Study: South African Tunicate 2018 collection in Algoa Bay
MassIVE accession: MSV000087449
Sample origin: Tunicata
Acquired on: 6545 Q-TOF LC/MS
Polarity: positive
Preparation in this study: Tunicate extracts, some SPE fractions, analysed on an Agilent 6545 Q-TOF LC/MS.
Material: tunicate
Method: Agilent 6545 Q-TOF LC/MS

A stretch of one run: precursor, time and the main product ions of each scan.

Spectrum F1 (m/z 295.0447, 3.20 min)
90.977 / 42;
141.057 / 5;
158.964 / 15;
173.083 / 12;
208.983 / 4;
219.976 / 11;
220.984 / 23;
221.992 / 2;
226.952 / 4;
233.991 / 2;
236.979 / 17;
237.110 / 3;
252.002 / 100;
263.017 / 9;
264.026 / 26;
295.044 / 5

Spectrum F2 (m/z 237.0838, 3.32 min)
81.959 / 4;
106.947 / 99;
118.043 / 5;
120.059 / 4;
122.973 / 5;
124.958 / 34;
144.999 / 9;
159.015 / 6;
201.062 / 8;
237.084 / 100

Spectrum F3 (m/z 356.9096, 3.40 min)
86.053 / 2;
90.977 / 100;
158.965 / 4;
220.935 / 79;
288.922 / 39

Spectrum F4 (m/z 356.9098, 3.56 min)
90.977 / 100;
158.965 / 5;
183.115 / 2;
220.935 / 73;
288.922 / 32

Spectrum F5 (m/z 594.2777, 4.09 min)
75.067 / 3;
89.119 / 4;
109.101 / 12;
141.870 / 4;
184.073 / 6;
466.987 / 4;
473.292 / 5;
517.229 / 17;
535.240 / 21;
553.251 / 26;
571.260 / 100;
589.271 / 19;
594.280 / 8

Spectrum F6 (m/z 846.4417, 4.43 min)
107.086 / 5;
119.086 / 100;
129.054 / 3;
135.080 / 30;
147.065 / 2;
281.138 / 6;
415.211 / 19

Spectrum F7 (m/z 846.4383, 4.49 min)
107.086 / 5;
119.086 / 100;
129.054 / 3;
135.080 / 28;
147.065 / 2;
281.139 / 6;
415.211 / 21

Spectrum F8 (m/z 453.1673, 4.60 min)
112.053 / 4;
138.874 / 5;
202.026 / 5;
210.185 / 11;
279.157 / 7;
279.912 / 5;
453.166 / 100

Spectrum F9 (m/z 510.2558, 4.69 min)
101.084 / 2;
124.937 / 33;
142.948 / 9;
167.980 / 46;
185.990 / 20;
198.974 / 3;
280.138 / 2;
449.203 / 23;
467.213 / 12;
472.884 / 2;
510.256 / 100

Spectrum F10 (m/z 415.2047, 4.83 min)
95.049 / 3;
113.060 / 2;
119.085 / 11;
131.070 / 4;
133.065 / 100;
151.075 / 2;
281.137 / 3

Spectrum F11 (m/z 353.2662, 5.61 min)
80.948 / 12;
85.101 / 4;
90.977 / 16;
121.065 / 12;
158.964 / 6;
165.091 / 7;
353.266 / 100

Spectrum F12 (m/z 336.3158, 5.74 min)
85.101 / 3;
89.060 / 82;
90.977 / 8;
107.070 / 5;
133.086 / 12;
151.096 / 100;
158.964 / 4;
269.226 / 3;
287.236 / 10;
305.246 / 6

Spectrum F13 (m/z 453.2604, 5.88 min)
178.054 / 1;
253.752 / 1;
272.960 / 1;
320.261 / 1;
323.193 / 1;
327.193 / 29;
385.176 / 1;
411.117 / 1;
453.261 / 100

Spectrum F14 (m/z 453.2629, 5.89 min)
327.193 / 32;
345.209 / 1;
385.175 / 1;
453.261 / 100

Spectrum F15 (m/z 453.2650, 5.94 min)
108.844 / 1;
136.018 / 1;
197.795 / 1;
327.192 / 23;
377.192 / 1;
385.175 / 2;
453.262 / 100

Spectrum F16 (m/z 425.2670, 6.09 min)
90.977 / 18;
94.974 / 1;
184.103 / 1;
220.935 / 17;
259.071 / 1;
265.317 / 1;
267.137 / 1;
281.136 / 3;
288.922 / 11;
350.882 / 1;
354.803 / 1;
365.194 / 14;
425.267 / 100

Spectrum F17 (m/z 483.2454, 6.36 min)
100.853 / 2;
283.048 / 3;
356.228 / 8;
357.231 / 11;
478.049 / 3;
483.250 / 100

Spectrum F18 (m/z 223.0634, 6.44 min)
134.944 / 8;
164.082 / 38;
178.162 / 9;
181.108 / 12;
207.032 / 16;
223.064 / 100

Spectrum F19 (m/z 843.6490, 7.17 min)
86.097 / 35;
146.982 / 11;
184.073 / 15;
327.967 / 7;
433.308 / 71;
474.332 / 7;
660.590 / 100;
671.360 / 7;
784.585 / 73;
843.656 / 68

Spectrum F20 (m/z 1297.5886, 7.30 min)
659.287 / 80;
660.291 / 100;
661.293 / 63;
662.293 / 4;
700.305 / 3;
701.326 / 3;
1111.426 / 2;
1111.665 / 2

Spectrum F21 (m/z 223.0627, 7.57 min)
83.103 / 4;
91.057 / 5;
97.854 / 3;
164.082 / 13;
200.000 / 4;
207.032 / 11;
209.012 / 6;
223.064 / 100

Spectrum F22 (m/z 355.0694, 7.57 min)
75.026 / 2;
91.057 / 100;
93.037 / 2;
114.073 / 6;
266.999 / 3;
268.978 / 17;
285.010 / 85;
303.020 / 12;
355.070 / 70

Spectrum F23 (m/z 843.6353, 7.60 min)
86.097 / 29;
146.982 / 13;
184.073 / 8;
242.952 / 3;
268.736 / 4;
307.261 / 5;
386.032 / 3;
433.308 / 100;
451.316 / 4;
457.745 / 4;
474.334 / 7;
660.591 / 58;
784.584 / 46

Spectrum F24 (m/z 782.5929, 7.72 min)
86.097 / 16;
125.000 / 5;
146.982 / 14;
184.073 / 100;
577.518 / 3;
599.500 / 7;
723.492 / 6

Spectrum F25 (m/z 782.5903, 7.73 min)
86.096 / 16;
125.000 / 4;
146.982 / 17;
184.073 / 100;
577.518 / 3;
599.500 / 8;
723.492 / 7

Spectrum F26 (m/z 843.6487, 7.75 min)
86.097 / 48;
87.100 / 3;
146.982 / 29;
184.073 / 13;
274.298 / 3;
300.757 / 3;
307.261 / 10;
619.676 / 3;
647.297 / 3;
660.592 / 100;
784.579 / 63;
797.261 / 4;
843.654 / 52

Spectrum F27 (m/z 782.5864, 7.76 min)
86.097 / 19;
125.000 / 5;
146.982 / 21;
184.073 / 100;
577.519 / 3;
599.500 / 10;
723.492 / 8

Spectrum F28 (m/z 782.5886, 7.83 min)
86.097 / 14;
125.000 / 5;
146.982 / 12;
184.073 / 100;
577.518 / 3;
599.500 / 5;
723.492 / 4;
782.579 / 6

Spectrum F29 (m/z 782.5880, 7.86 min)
86.097 / 17;
95.085 / 2;
125.000 / 3;
146.982 / 22;
184.073 / 100;
577.518 / 4;
599.500 / 10;
723.493 / 8

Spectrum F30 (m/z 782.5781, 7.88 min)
81.070 / 3;
86.097 / 24;
95.086 / 4;
109.101 / 2;
125.000 / 6;
146.982 / 37;
184.073 / 100;
577.519 / 6;
599.501 / 17;
723.493 / 13
